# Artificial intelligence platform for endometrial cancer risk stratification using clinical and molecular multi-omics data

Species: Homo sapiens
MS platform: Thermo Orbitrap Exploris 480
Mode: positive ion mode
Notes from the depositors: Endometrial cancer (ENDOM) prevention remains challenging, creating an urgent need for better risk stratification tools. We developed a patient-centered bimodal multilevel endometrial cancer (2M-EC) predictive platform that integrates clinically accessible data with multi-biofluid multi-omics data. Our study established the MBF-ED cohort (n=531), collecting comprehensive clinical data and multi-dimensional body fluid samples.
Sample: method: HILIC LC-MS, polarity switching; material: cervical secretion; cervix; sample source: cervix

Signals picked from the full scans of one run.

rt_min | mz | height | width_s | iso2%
6.01 | 690.586 | 2.6e5 | 13 | -
6.03 | 452.699 | 2.3e6 | 19 | -
6.03 | 372.752 | 9.5e5 | 19 | -
6.03 | 510.664 | 6.8e5 | 16 | -
6.03 | 592.610 | 6.6e5 | 18 | -
6.03 | 646.578 | 4.2e5 | 11 | -
6.03 | 456.696 | 2.6e5 | 9 | -
6.03 | 282.191 | 2.3e5 | 7 | -
6.04 | 136.940 | 3.3e6 | 17 | -
6.04 | 314.787 | 3.1e6 | 19 | -
6.04 | 370.754 | 2.0e6 | 21 | -
6.04 | 454.697 | 1.2e6 | 19 | -
6.04 | 550.676 | 8.0e5 | 17 | -
6.04 | 234.917 | 6.7e5 | 14 | -
6.04 | 688.589 | 3.9e5 | 16 | -
6.04 | 330.819 | 3.6e5 | 13 | -
6.05 | 96.928 | 1.7e6 | 21 | -
6.05 | 505.210 | 1.2e6 | 29 | -
6.05 | 412.764 | 1.1e6 | 20 | -
6.05 | 507.207 | 7.1e5 | 29 | -
6.05 | 278.081 | 6.1e5 | 6 | -
6.05 | 468.731 | 5.3e5 | 17 | -
6.05 | 552.676 | 5.1e5 | 16 | -
6.05 | 414.762 | 5.0e5 | 15 | -
6.05 | 349.089 | 3.6e5 | 5 | -
6.05 | 608.641 | 3.5e5 | 14 | -
6.05 | 591.612 | 3.3e5 | 7 | -
6.05 | 396.790 | 3.3e5 | 15 | -
6.05 | 566.708 | 3.2e5 | 11 | -
6.05 | 470.729 | 2.9e5 | 11 | -
6.05 | 648.654 | 2.7e5 | 11 | -
6.06 | 436.725 | 5.3e5 | 17 | -
6.06 | 357.240 | 2.8e5 | 9 | -
6.06 | 233.079 | 2.7e5 | 11 | -
6.06 | 828.502 | 2.6e5 | 6 | -
6.06 | 746.554 | 2.5e5 | 5 | -
6.06 | 86.909 | 2.3e5 | 9 | -
6.07 | 132.066 | 3.9e5 | 9 | -
6.07 | 786.564 | 2.9e5 | 8 | -
6.07 | 363.986 | 2.6e5 | 5 | -
6.08 | 176.128 | 2.4e6 | 8 | -
6.09 | 561.072 | 4.2e5 | 14 | -
6.09 | 730.521 | 4.0e5 | 7 | -
6.09 | 246.109 | 3.7e5 | 4 | -
6.09 | 277.105 | 2.7e5 | 15 | -
6.10 | 298.813 | 5.3e5 | 17 | -
6.10 | 487.095 | 3.6e5 | 15 | -
6.10 | 744.556 | 3.1e5 | 8 | -
6.12 | 133.097 | 2.4e5 | 8 | -
6.13 | 192.123 | 1.6e6 | 9 | -
6.13 | 438.724 | 2.5e5 | 10 | -
6.13 | 192.907 | 2.3e5 | 9 | -
6.14 | 316.785 | 1.1e6 | 22 | -
6.15 | 120.065 | 5.4e5 | 7 | -
6.15 | 232.842 | 2.6e5 | 12 | -
6.16 | 152.022 | 1.3e6 | 7 | -
6.16 | 133.074 | 1.2e6 | 8 | -
6.16 | 207.988 | 1.1e6 | 7 | -
6.16 | 156.042 | 9.5e5 | 21 | -
6.16 | 177.879 | 7.1e5 | 15 | -
6.16 | 144.102 | 6.2e5 | 5 | -
6.16 | 91.058 | 3.2e5 | 6 | -
6.16 | 165.967 | 3.1e5 | 5 | -
6.16 | 514.700 | 2.4e5 | 11 | -
6.17 | 180.872 | 7.5e5 | 20 | -
6.17 | 138.938 | 5.5e5 | 15 | -
6.17 | 178.879 | 3.4e5 | 15 | -
6.18 | 263.955 | 4.9e5 | 5 | -
6.18 | 483.813 | 3.9e5 | 4 | -
6.19 | 590.611 | 8.7e5 | 20 | -
6.19 | 74.060 | 5.2e5 | 6 | -
6.19 | 172.031 | 4.0e5 | 5 | -
6.19 | 245.944 | 3.9e5 | 5 | -
6.20 | 114.066 | 1.3e6 | 11 | -
6.24 | 118.061 | 5.4e5 | 5 | -
6.25 | 508.666 | 1.0e6 | 21 | -
6.26 | 162.102 | 1.3e6 | 7 | -
6.26 | 84.911 | 6.1e5 | 19 | -
6.28 | 140.995 | 9.6e5 | 7 | -
6.29 | 386.025 | 1.8e6 | 7 | -
6.29 | 292.103 | 1.2e6 | 8 | -
6.30 | 274.092 | 2.7e6 | 6 | -
6.30 | 348.069 | 2.1e6 | 7 | -
6.32 | 163.110 | 1.5e6 | 8 | -
6.32 | 176.128 | 9.7e5 | 9 | -
6.34 | 317.056 | 2.4e6 | 9 | -
6.35 | 85.028 | 2.1e6 | 10 | -
6.36 | 203.139 | 2.8e6 | 8 | -
6.37 | 355.011 | 7.3e5 | 7 | -
6.40 | 146.092 | 2.4e6 | 9 | -
6.40 | 83.060 | 1.7e6 | 10 | -
6.40 | 144.102 | 7.4e5 | 3 | -
6.45 | 253.109 | 1.5e6 | 20 | -
6.45 | 333.086 | 7.3e5 | 3 | -
6.46 | 117.066 | 3.5e6 | 8 | -
6.46 | 731.457 | 8.3e5 | 6 | -
6.47 | 262.129 | 6.9e5 | 3 | -
6.48 | 541.116 | 7.8e5 | 7 | -
6.52 | 260.944 | 9.1e5 | 5 | -
6.54 | 101.071 | 8.8e5 | 8 | -
6.55 | 222.988 | 2.8e6 | 7 | -
6.55 | 279.051 | 1.0e6 | 5 | -
6.55 | 230.186 | 8.2e5 | 10 | -
6.55 | 254.107 | 8.2e5 | 19 | -
6.57 | 169.133 | 1.0e6 | 20 | -
6.57 | 216.171 | 6.9e5 | 5 | -
6.58 | 217.129 | 1.5e6 | 7 | -
6.59 | 855.205 | 8.3e5 | 4 | -
6.59 | 170.092 | 5.9e5 | 5 | -
6.60 | 236.080 | 3.2e6 | 7 | -
6.60 | 616.177 | 8.4e5 | 18 | -
6.62 | 175.119 | 7.4e5 | 9 | -
6.63 | 146.092 | 6.0e5 | 4 | -
6.65 | 118.086 | 2.9e6 | 20 | -
6.65 | 244.075 | 2.4e6 | 6 | -
6.66 | 160.901 | 2.5e6 | 5 | -
6.66 | 156.077 | 2.3e6 | 7 | -
6.66 | 299.057 | 1.7e6 | 7 | -
6.66 | 99.055 | 1.4e6 | 9 | -
6.66 | 110.071 | 1.1e6 | 6 | -
6.67 | 116.082 | 8.3e5 | 8 | -
6.68 | 102.055 | 1.3e6 | 3 | -
6.70 | 359.963 | 1.4e6 | 5 | -
6.70 | 332.894 | 1.4e6 | 17 | -
6.70 | 425.934 | 1.3e6 | 3 | -
6.70 | 78.956 | 1.1e6 | 7 | -
6.72 | 319.970 | 1.9e6 | 5 | -
6.72 | 441.966 | 1.6e6 | 3 | -
6.72 | 507.938 | 1.4e6 | 3 | -
6.72 | 266.923 | 7.9e5 | 3 | -
6.73 | 253.999 | 3.0e6 | 5 | -
6.73 | 401.973 | 2.2e6 | 5 | -
6.73 | 308.933 | 2.1e6 | 14 | -
6.73 | 589.941 | 1.1e6 | 3 | -
6.74 | 202.969 | 2.3e6 | 14 | -
6.74 | 843.019 | 1.9e6 | 3 | -
6.74 | 120.966 | 1.2e6 | 16 | -
6.75 | 622.833 | 1.4e6 | 12 | -
6.75 | 191.040 | 1.4e6 | 13 | -
6.75 | 448.978 | 1.2e6 | 13 | -
6.75 | 660.907 | 1.1e6 | 6 | -
6.75 | 242.962 | 9.3e5 | 13 | -
6.76 | 703.977 | 1.7e6 | 11 | -
6.77 | 851.802 | 1.3e6 | 9 | -
6.78 | 563.933 | 1.4e6 | 15 | -
6.78 | 862.773 | 1.3e6 | 13 | -
6.79 | 675.814 | 1.6e6 | 16 | -
6.79 | 199.990 | 1.0e6 | 6 | -
6.80 | 822.737 | 2.3e6 | 3 | -
6.80 | 732.848 | 2.1e6 | 18 | -
6.80 | 399.927 | 1.1e6 | 17 | -
6.81 | 948.984 | 1.9e6 | 11 | -
6.81 | 160.133 | 1.7e6 | 13 | -
6.81 | 709.894 | 1.6e6 | 11 | -
6.81 | 972.945 | 1.5e6 | 12 | -
6.81 | 545.887 | 1.0e6 | 9 | -
6.82 | 271.003 | 1.8e6 | 16 | -
6.82 | 839.821 | 1.4e6 | 11 | -
6.82 | 742.967 | 1.3e6 | 13 | -
6.82 | 497.961 | 1.1e6 | 15 | -
6.82 | 178.009 | 9.4e5 | 5 | -
6.84 | 880.822 | 2.6e6 | 7 | -
6.84 | 281.096 | 2.5e6 | 8 | -
6.84 | 627.891 | 1.5e6 | 12 | -
6.84 | 1044.829 | 1.1e6 | 13 | -
6.85 | 679.013 | 3.2e6 | 11 | -
6.85 | 904.783 | 2.8e6 | 9 | -
6.85 | 757.819 | 2.4e6 | 8 | -
6.85 | 810.800 | 2.3e6 | 7 | -
6.85 | 928.744 | 2.0e6 | 15 | -
6.85 | 962.826 | 1.9e6 | 13 | -
6.85 | 745.838 | 1.8e6 | 10 | -
6.85 | 472.997 | 1.8e6 | 13 | -
6.85 | 593.812 | 1.6e6 | 5 | -
6.85 | 733.855 | 1.4e6 | 13 | -
6.85 | 663.834 | 1.4e6 | 11 | -
6.85 | 680.874 | 1.4e6 | 11 | -
6.85 | 721.876 | 1.2e6 | 9 | -
6.85 | 581.831 | 1.1e6 | 11 | -
6.85 | 762.878 | 1.1e6 | 7 | -
6.85 | 1116.714 | 1.1e6 | 5 | -
6.85 | 569.850 | 1.1e6 | 12 | -
6.85 | 846.743 | 1.0e6 | 6 | -
6.85 | 656.913 | 1.0e6 | 5 | -
6.86 | 790.889 | 3.3e6 | 15 | -
6.86 | 198.974 | 2.9e6 | 8 | -
6.86 | 914.902 | 2.8e6 | 14 | -
6.86 | 938.864 | 2.8e6 | 9 | -
6.86 | 866.979 | 2.8e6 | 6 | -
6.86 | 814.849 | 2.5e6 | 15 | -
6.86 | 766.929 | 2.4e6 | 16 | -
6.86 | 660.964 | 2.3e6 | 13 | -
6.86 | 996.904 | 2.0e6 | 7 | -
6.86 | 761.016 | 1.9e6 | 5 | -
6.86 | 687.795 | 1.8e6 | 13 | -
6.86 | 1020.867 | 1.6e6 | 12 | -
6.86 | 886.734 | 1.6e6 | 16 | -
6.86 | 872.891 | 1.6e6 | 13 | -
6.86 | 254.983 | 1.5e6 | 15 | -
6.86 | 390.994 | 1.5e6 | 17 | -
6.86 | 365.105 | 1.5e6 | 11 | -
6.86 | 786.839 | 1.5e6 | 13 | -
6.86 | 699.775 | 1.4e6 | 14 | -
6.86 | 896.853 | 1.4e6 | 13 | -
6.86 | 651.853 | 1.3e6 | 14 | -
6.86 | 302.074 | 1.2e6 | 7 | -
6.86 | 1068.791 | 7.2e5 | 5 | -
6.87 | 296.066 | 1.9e6 | 7 | -
6.87 | 803.877 | 1.6e6 | 5 | -
6.87 | 639.873 | 1.4e6 | 12 | -
6.87 | 838.812 | 1.1e6 | 13 | -
6.88 | 666.790 | 1.6e6 | 12 | -
6.88 | 704.835 | 1.5e6 | 10 | -
6.88 | 598.871 | 1.3e6 | 11 | -
6.89 | 293.963 | 2.8e6 | 16 | -
6.89 | 798.819 | 2.8e6 | 17 | -
6.89 | 864.753 | 2.7e6 | 5 | -
6.89 | 362.095 | 2.5e6 | 7 | -
6.89 | 258.110 | 2.5e6 | 9 | -
6.89 | 827.838 | 2.0e6 | 7 | -
6.89 | 728.797 | 1.8e6 | 12 | -
6.89 | 769.799 | 1.7e6 | 10 | -
6.89 | 781.778 | 1.7e6 | 12 | -
6.89 | 952.706 | 1.5e6 | 14 | -
6.89 | 457.969 | 1.3e6 | 15 | -
6.89 | 375.966 | 1.2e6 | 15 | -
6.89 | 707.792 | 1.1e6 | 15 | -
6.89 | 1034.709 | 1.1e6 | 14 | -
6.89 | 248.066 | 1.0e6 | 5 | -
6.90 | 605.792 | 3.3e6 | 15 | -
6.90 | 822.782 | 2.7e6 | 17 | -
6.90 | 751.900 | 2.0e6 | 12 | -
6.90 | 646.794 | 1.7e6 | 16 | -
6.90 | 669.898 | 1.3e6 | 11 | -
6.91 | 634.813 | 2.6e6 | 18 | -
6.91 | 756.809 | 1.7e6 | 17 | -
6.91 | 572.807 | 1.4e6 | 17 | -
6.91 | 168.946 | 8.7e5 | 23 | -
6.91 | 578.903 | 7.8e5 | 3 | -
6.92 | 740.777 | 2.7e6 | 17 | -
6.92 | 650.844 | 1.9e6 | 19 | -
6.92 | 568.842 | 1.9e6 | 19 | -
6.94 | 716.816 | 3.1e6 | 17 | -
6.94 | 528.849 | 3.1e6 | 13 | -
6.95 | 780.769 | 2.3e6 | 11 | -
6.95 | 674.806 | 1.6e6 | 19 | -
6.95 | 315.067 | 1.3e6 | 6 | -
6.95 | 381.013 | 8.8e5 | 5 | -
6.96 | 1016.660 | 1.2e6 | 6 | -
6.96 | 784.736 | 1.0e6 | 8 | -
6.97 | 552.810 | 3.0e6 | 19 | -
6.97 | 625.788 | 2.1e6 | 8 | -
6.97 | 1082.631 | 1.2e6 | 6 | -
6.97 | 140.068 | 8.5e5 | 6 | -
6.98 | 462.877 | 3.2e6 | 21 | -
6.98 | 678.771 | 1.8e6 | 7 | -
6.98 | 817.720 | 1.5e6 | 5 | -
6.98 | 837.722 | 1.5e6 | 6 | -
6.98 | 337.049 | 1.1e6 | 7 | -
6.98 | 128.960 | 6.4e5 | 11 | -
6.99 | 698.767 | 2.8e6 | 8 | -
6.99 | 486.839 | 2.7e6 | 19 | -
6.99 | 592.803 | 2.1e6 | 9 | -
6.99 | 976.668 | 1.9e6 | 9 | -
6.99 | 822.739 | 1.5e6 | 9 | -
6.99 | 731.752 | 1.1e6 | 6 | -
6.99 | 795.739 | 1.0e6 | 7 | -
7.01 | 310.877 | 9.8e5 | 5 | -
7.01 | 906.670 | 8.4e5 | 5 | -
7.01 | 217.105 | 6.7e5 | 43 | -
7.02 | 368.919 | 2.2e6 | 6 | -
7.02 | 434.891 | 2.2e6 | 6 | -
7.02 | 392.880 | 1.8e6 | 5 | -
7.02 | 416.841 | 1.5e6 | 5 | -
7.02 | 450.922 | 1.5e6 | 5 | -
7.02 | 166.916 | 1.2e6 | 5 | -
7.02 | 492.932 | 1.0e6 | 4 | -
7.02 | 556.886 | 1.0e6 | 4 | -
7.02 | 646.820 | 9.6e5 | 5 | -
7.02 | 580.848 | 9.2e5 | 5 | -
7.02 | 622.858 | 8.4e5 | 5 | -
7.02 | 990.653 | 6.6e5 | 4 | -
7.02 | 676.758 | 6.4e5 | 6 | -
7.02 | 604.809 | 6.4e5 | 5 | -
7.02 | 704.861 | 5.1e5 | 3 | -
7.04 | 410.929 | 2.2e6 | 5 | -
7.04 | 458.852 | 1.8e6 | 5 | -
7.04 | 474.883 | 1.5e6 | 5 | -
7.04 | 516.894 | 1.3e6 | 5 | -
7.04 | 498.844 | 1.2e6 | 5 | -
7.04 | 540.855 | 1.2e6 | 5 | -
7.04 | 470.858 | 9.5e5 | 3 | -
7.04 | 628.770 | 8.0e5 | 4 | -
7.04 | 598.896 | 7.6e5 | 3 | -
7.04 | 662.850 | 6.7e5 | 4 | -
7.04 | 776.743 | 6.3e5 | 3 | -
7.04 | 670.780 | 6.3e5 | 5 | -
7.04 | 710.773 | 5.9e5 | 4 | -
7.05 | 204.913 | 3.1e6 | 6 | -
7.05 | 306.852 | 3.1e6 | 4 | -
7.05 | 286.916 | 2.6e6 | 5 | -
7.05 | 352.888 | 1.9e6 | 5 | -
7.05 | 284.870 | 1.8e6 | 4 | -
7.05 | 388.854 | 1.5e6 | 4 | -
7.05 | 180.894 | 1.3e6 | 5 | -
7.05 | 734.734 | 1.3e6 | 5 | -
7.05 | 800.705 | 1.2e6 | 5 | -
7.05 | 376.849 | 1.2e6 | 5 | -
7.05 | 262.888 | 1.1e6 | 3 | -
7.05 | 482.813 | 1.0e6 | 5 | -
7.05 | 494.819 | 6.2e5 | 3 | -
7.05 | 428.847 | 5.5e5 | 3 | -
7.06 | 564.816 | 1.1e6 | 5 | -
7.06 | 522.806 | 1.1e6 | 5 | -
7.06 | 588.777 | 1.0e6 | 6 | -
7.07 | 694.741 | 1.2e6 | 6 | -
7.07 | 173.078 | 7.6e5 | 29 | -
7.07 | 253.109 | 7.5e5 | 56 | -
7.10 | 652.052 | 6.2e5 | 3 | -
7.10 | 678.771 | 5.6e5 | 8 | -
7.10 | 426.991 | 5.5e5 | 3 | -
7.10 | 1016.660 | 4.5e5 | 7 | -
7.11 | 784.738 | 4.8e5 | 3 | -
7.11 | 372.887 | 4.1e5 | 13 | -
7.12 | 565.138 | 1.2e6 | 7 | -
7.12 | 587.120 | 8.7e5 | 5 | -
7.12 | 711.757 | 7.1e5 | 11 | -
7.12 | 708.886 | 6.0e5 | 9 | -
7.13 | 341.266 | 4.2e5 | 16 | -
7.13 | 358.892 | 3.8e5 | 7 | -
7.13 | 245.100 | 3.5e5 | 21 | -
7.15 | 178.946 | 5.3e5 | 10 | -
7.15 | 290.884 | 5.3e5 | 17 | -
7.15 | 250.892 | 4.3e5 | 18 | -
7.16 | 356.856 | 6.7e5 | 13 | -
7.16 | 817.723 | 5.7e5 | 10 | -
7.17 | 1082.630 | 3.5e5 | 4 | -
7.19 | 95.060 | 7.2e5 | 20 | -
7.21 | 201.073 | 3.6e5 | 25 | -
7.21 | 154.037 | 2.4e5 | 9 | -
7.22 | 214.112 | 3.2e5 | 18 | -
7.22 | 370.052 | 3.1e5 | 9 | -
7.23 | 348.070 | 7.8e5 | 16 | -
7.23 | 602.922 | 3.7e5 | 4 | -
7.25 | 112.087 | 1.1e6 | 25 | -
7.25 | 129.102 | 3.5e5 | 11 | -
7.26 | 611.026 | 3.4e5 | 4 | -
7.28 | 426.991 | 3.7e5 | 5 | -
7.28 | 396.848 | 2.3e5 | 3 | -
7.30 | 405.009 | 2.9e5 | 3 | -
7.33 | 237.996 | 9.0e5 | 6 | -
7.34 | 550.127 | 1.9e6 | 8 | 12
7.34 | 216.014 | 1.6e6 | 7 | -
7.34 | 590.119 | 1.4e6 | 7 | -
7.34 | 136.048 | 8.4e5 | 6 | -
7.34 | 259.979 | 6.9e5 | 6 | -
7.34 | 164.930 | 6.2e5 | 7 | -
7.34 | 612.101 | 5.8e5 | 9 | -
7.34 | 299.971 | 5.8e5 | 5 | -
7.34 | 656.065 | 3.6e5 | 7 | -
7.34 | 186.912 | 3.1e5 | 8 | -
7.36 | 634.083 | 3.9e5 | 8 | -
7.36 | 234.025 | 2.8e5 | 5 | -
7.37 | 568.138 | 6.0e5 | 8 | -
7.38 | 664.116 | 8.2e5 | 6 | -
7.39 | 229.118 | 3.4e5 | 8 | -
7.39 | 686.098 | 2.6e5 | 3 | -
7.40 | 123.055 | 8.5e5 | 15 | -
7.46 | 225.207 | 5.4e5 | 109 | -
7.46 | 692.856 | 2.2e5 | 20 | -
7.47 | 246.156 | 1.1e6 | 10 | -
7.47 | 780.712 | 2.6e5 | 7 | -
7.48 | 345.070 | 2.9e5 | 12 | -
7.51 | 156.077 | 1.0e6 | 98 | -
7.51 | 687.195 | 6.2e5 | 8 | -
7.51 | 489.114 | 5.1e5 | 5 | -
7.51 | 130.097 | 4.8e5 | 94 | -
7.52 | 285.229 | 1.1e6 | 19 | -
7.54 | 310.176 | 2.6e5 | 7 | -
7.55 | 112.051 | 3.4e5 | 85 | -
7.58 | 484.116 | 6.3e5 | 5 | -
7.58 | 85.076 | 4.1e5 | 177 | -
7.61 | 744.324 | 3.9e5 | 4 | -
7.61 | 733.331 | 3.0e5 | 5 | -
7.64 | 428.037 | 4.6e5 | 31 | -
7.68 | 110.071 | 4.9e5 | 92 | -
7.68 | 232.140 | 2.8e5 | 15 | -
7.68 | 583.149 | 2.3e5 | 5 | -
7.69 | 553.138 | 3.7e5 | 4 | -
7.70 | 410.005 | 2.7e5 | 3 | -
7.71 | 344.059 | 1.5e6 | 4 | -
7.71 | 366.041 | 6.0e5 | 5 | -
7.71 | 388.023 | 4.3e5 | 5 | -
7.73 | 322.077 | 5.7e5 | 5 | -
7.74 | 204.123 | 2.4e6 | 3 | -
7.74 | 144.102 | 1.9e6 | 3 | -
7.74 | 150.112 | 7.6e5 | 3 | -
7.74 | 311.269 | 7.5e5 | 6 | -
7.74 | 140.068 | 4.8e5 | 11 | -
7.74 | 305.157 | 4.4e5 | 4 | -
